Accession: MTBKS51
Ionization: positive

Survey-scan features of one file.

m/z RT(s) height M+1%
146.166 42 1.7e2 8
111.013 43 2.6e2 -
128.021 43 1.6e2 -
110.005 43 7.0e2 -
223.990 43 2.6e2 -
112.009 43 2.5e2 4
198.941 43 1.9e2 -
200.973 43 1.8e2 -
114.103 45 3.3e2 -
131.129 45 3.2e2 9
116.072 45 1.7e2 -
962.511 47 2.6e2 -
290.844 47 3.2e3 -
542.720 47 1.8e3 -
458.762 47 1.4e3 7
292.846 47 1.2e3 -
122.923 47 1.1e3 -
544.719 47 1.0e3 -
716.599 47 8.0e2 -
632.638 47 7.8e2 -
208.887 47 6.9e2 -
380.762 47 6.9e2 -
718.596 47 6.2e2 -
800.557 47 6.0e2 -
548.682 47 4.6e2 -
464.722 47 4.2e2 -
794.596 47 3.9e2 -
1052.438 47 3.7e2 -
626.681 47 3.7e2 -
1136.397 47 3.5e2 -
878.553 47 3.4e2 24
382.762 47 2.9e2 -
550.676 47 2.8e2 -
796.598 47 2.7e2 -
374.806 47 2.7e2 -
712.641 47 2.7e2 -
1046.467 47 2.1e2 -
1132.435 47 2.0e2 -
888.511 47 2.0e2 -
710.639 48 4.3e2 -
124.925 48 2.5e2 -
291.853 48 1.8e2 -
294.845 48 1.6e2 -
334.990 48 4.8e2 -
670.826 48 2.3e2 -
586.865 48 2.3e2 -
251.029 49 1.6e3 -
208.974 49 8.5e2 -
253.032 49 3.1e2 -
112.897 49 2.6e2 -
213.075 49 9.1e2 -
224.990 49 2.0e2 -
185.034 50 1.2e3 -
222.989 50 7.2e2 -
296.066 50 2.8e2 -
104.102 50 6.6e2 -
174.896 50 2.3e2 -
258.111 50 2.0e2 -
148.060 52 4.2e2 -
159.078 52 1.8e2 -
455.108 53 3.4e2 18
353.080 54 2.2e2 14
263.015 55 4.9e2 6
117.073 56 1.8e2 -
280.082 56 1.3e3 15
298.092 56 1.2e3 -
721.113 56 5.4e2 -
118.034 56 4.3e2 -
378.047 56 2.7e2 -
774.068 56 2.7e2 48
695.073 56 2.4e2 -
103.022 56 2.4e2 -
344.079 57 9.4e2 20
136.042 57 8.7e2 8
182.030 57 8.5e2 -
244.091 57 5.5e2 15
318.038 57 4.9e2 15
461.988 57 2.4e2 -
1041.134 57 2.0e2 -
664.106 57 1.9e2 -
336.049 57 1.9e2 -
543.122 57 1.6e2 -
381.073 57 1.0e3 -
453.959 58 2.5e2 -
344.080 75 3.1e2 -
182.032 75 4.0e2 -
477.951 75 1.9e2 -
382.033 75 1.7e2 -
396.991 75 1.6e2 -
130.087 77 2.1e2 -
309.094 86 6.5e2 -
310.088 86 3.5e2 17
308.076 87 2.1e3 -
179.049 87 3.9e2 -
326.965 99 1.7e2 -
211.965 99 1.6e2 -
332.131 109 3.1e2 -
307.075 112 5.8e2 23
613.145 112 2.7e2 -
307.581 112 1.9e2 -
